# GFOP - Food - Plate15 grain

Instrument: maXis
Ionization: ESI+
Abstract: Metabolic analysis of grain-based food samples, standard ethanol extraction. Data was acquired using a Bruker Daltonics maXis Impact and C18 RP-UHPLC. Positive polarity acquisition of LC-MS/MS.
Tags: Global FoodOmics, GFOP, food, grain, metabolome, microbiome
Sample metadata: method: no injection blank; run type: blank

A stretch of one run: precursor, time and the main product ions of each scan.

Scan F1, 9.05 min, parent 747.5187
123.1161:3, 184.0735:32, 239.2378:5, 263.2357:6, 313.2709:9
337.2740:9, 338.2762:4, 575.5035:100, 576.5042:47, 577.5109:10
603.5335:37, 604.5382:16, 605.5383:3

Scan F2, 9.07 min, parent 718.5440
184.0721:26, 239.2291:6, 282.2792:15, 305.2691:6, 306.2789:94
307.2821:17, 308.2870:6, 313.2748:7, 314.2751:8, 575.5065:15
576.5029:8, 577.5183:100, 578.5222:24, 579.5272:12, 599.5024:26
600.4960:7, 621.4861:30, 622.4904:9

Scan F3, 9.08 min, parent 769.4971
184.0739:78, 185.0747:4, 195.0034:100, 196.0079:4, 239.2386:4
335.2610:4, 337.2746:5, 575.5063:13, 576.5078:15, 577.4982:3
597.4903:13, 598.4855:6, 599.4890:4, 601.5184:4, 629.5476:9
630.5574:8, 766.5482:3, 769.4970:26

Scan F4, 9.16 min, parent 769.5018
184.0733:51, 185.0768:4, 195.0030:100, 337.2722:5, 575.5001:13
576.5070:6, 577.5118:5, 597.4899:9, 598.4863:6, 629.5505:11
630.5502:5, 769.4985:26

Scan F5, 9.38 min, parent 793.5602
146.9820:14, 184.0731:100, 185.0766:9, 599.5078:5, 621.4862:7
622.4855:3, 745.4785:7, 782.5721:9, 783.5789:3

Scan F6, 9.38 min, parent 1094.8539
496.3579:100, 497.3597:26, 498.3632:8, 1094.8564:44

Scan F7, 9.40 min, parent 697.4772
81.0578:4, 81.0723:4, 95.0845:5, 109.1016:6, 121.1033:5
123.1181:6, 155.0118:9, 163.1504:5, 184.0757:5, 245.2319:8
263.2367:18, 337.2715:20, 338.2735:5, 597.4903:9, 599.5046:100
600.5078:54, 601.5129:18, 602.5212:7

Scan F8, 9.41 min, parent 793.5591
146.9806:11, 184.0739:100, 185.0757:7, 621.4891:8, 622.4872:4
745.4767:9, 746.4774:4, 782.5668:8, 783.5768:6

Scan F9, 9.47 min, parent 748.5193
81.0697:5, 95.0864:3, 184.0732:32, 185.0767:3, 239.2376:7
263.2380:6, 313.2741:7, 337.2709:6, 575.5035:100, 576.5065:41
577.5110:8, 602.5260:3, 603.5253:10, 604.5319:16, 605.5468:7

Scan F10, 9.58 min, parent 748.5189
95.0862:6, 109.1022:3, 123.1145:4, 184.0735:47, 185.0763:4
239.2340:5, 263.2354:6, 313.2724:7, 337.2701:8, 575.5040:100
576.5068:29, 577.5109:11, 602.5206:3, 603.5261:9, 604.5359:13
605.5475:10, 606.5555:3, 746.5662:3

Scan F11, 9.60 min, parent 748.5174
123.1164:4, 137.1309:3, 163.1468:5, 184.0457:3, 184.0740:62
185.0794:4, 239.2395:5, 263.2368:7, 313.2761:8, 337.2742:7
575.5040:100, 576.5055:40, 577.5133:17, 602.5209:5, 603.5294:9
604.5338:17, 605.5436:11, 746.5747:4

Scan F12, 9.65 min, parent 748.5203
85.1024:3, 109.1012:3, 123.1196:5, 184.0728:40, 185.0775:4
239.2383:4, 263.2367:7, 313.2741:7, 337.2737:9, 575.5024:100
576.5062:38, 577.5075:8, 602.5237:4, 603.5281:7, 604.5270:16
605.5465:14, 606.5465:6, 746.5719:4

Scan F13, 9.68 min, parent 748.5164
109.1022:6, 123.1177:4, 184.0734:59, 185.0783:4, 239.2368:6
263.2388:9, 313.2753:10, 337.2756:7, 575.5035:100, 576.5053:47
577.5115:9, 578.5163:4, 602.5190:3, 603.5264:7, 604.5309:17
605.5424:13, 606.5536:6, 746.5710:4

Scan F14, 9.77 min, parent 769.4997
184.0741:97, 195.0032:100, 263.2443:8, 307.2669:7, 337.2695:7
339.2864:11, 490.6573:7, 575.5098:22, 576.5129:10, 597.4901:13
601.5195:42, 602.5204:11, 627.5345:22, 628.5291:12, 629.5502:28
630.5660:7, 631.5590:6, 769.4982:44

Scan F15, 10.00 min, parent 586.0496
393.9597:9, 413.9785:6, 455.9904:6, 475.9901:9, 476.9991:5
494.0049:4, 495.9966:5, 558.0162:100, 559.0225:12, 582.9020:4
586.0507:32

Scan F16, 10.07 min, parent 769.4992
184.0732:100, 185.0738:5, 195.0022:41, 575.5013:8, 597.4875:5
601.5227:19, 602.5214:6, 627.5403:8, 628.5379:3, 629.5433:4
769.4980:10

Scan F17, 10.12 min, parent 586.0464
393.9706:7, 411.9785:4, 413.9752:5, 433.9803:4, 455.9851:10
475.9893:8, 494.0111:4, 557.9460:8, 558.0161:100, 558.9627:6
559.0204:16, 586.0476:49

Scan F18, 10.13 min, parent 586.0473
311.9514:4, 349.9673:5, 393.9677:9, 411.9843:3, 413.9761:5
455.9884:15, 475.9879:19, 558.0165:100, 559.0154:14, 586.0496:31

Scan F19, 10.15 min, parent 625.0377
477.9897:4, 540.0057:10, 558.0155:3, 622.0290:100, 623.0316:17

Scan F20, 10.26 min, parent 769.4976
184.0730:100, 185.0763:7, 195.0020:41, 263.2371:4, 337.2726:3
575.5068:6, 597.4884:4, 598.4897:3, 599.5032:23, 600.5062:5
601.5237:15, 602.5198:5, 627.5365:5, 629.5601:3, 769.4993:11

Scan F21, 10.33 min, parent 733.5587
184.0736:100, 265.2556:4, 306.2780:5, 313.2788:4, 435.3156:5
436.3158:4, 453.2784:6, 453.3210:18, 454.3263:5, 575.5021:4
589.5212:37, 590.5224:13, 591.5294:6, 731.5862:4, 733.5605:93

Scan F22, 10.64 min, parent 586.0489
393.9727:6, 413.9742:4, 455.9868:7, 475.9897:11, 493.9987:4
558.0159:100, 559.0195:14, 586.0466:42

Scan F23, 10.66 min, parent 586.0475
393.9712:6, 413.9816:9, 455.9871:9, 475.9926:14, 558.0175:100
559.0181:19, 586.0491:42

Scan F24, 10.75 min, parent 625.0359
477.9893:4, 540.0059:10, 558.0164:3, 622.0289:100, 623.0317:18

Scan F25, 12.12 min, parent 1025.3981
133.0894:12, 151.1507:6, 165.1297:6, 239.1468:7, 245.2238:14
246.2342:6, 263.2386:17, 283.1786:5, 307.2645:100, 308.2691:25
309.2827:7, 794.9882:6, 944.1147:6, 1023.7193:11, 1025.3964:63

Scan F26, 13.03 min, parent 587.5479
558.0185:3, 587.5493:100
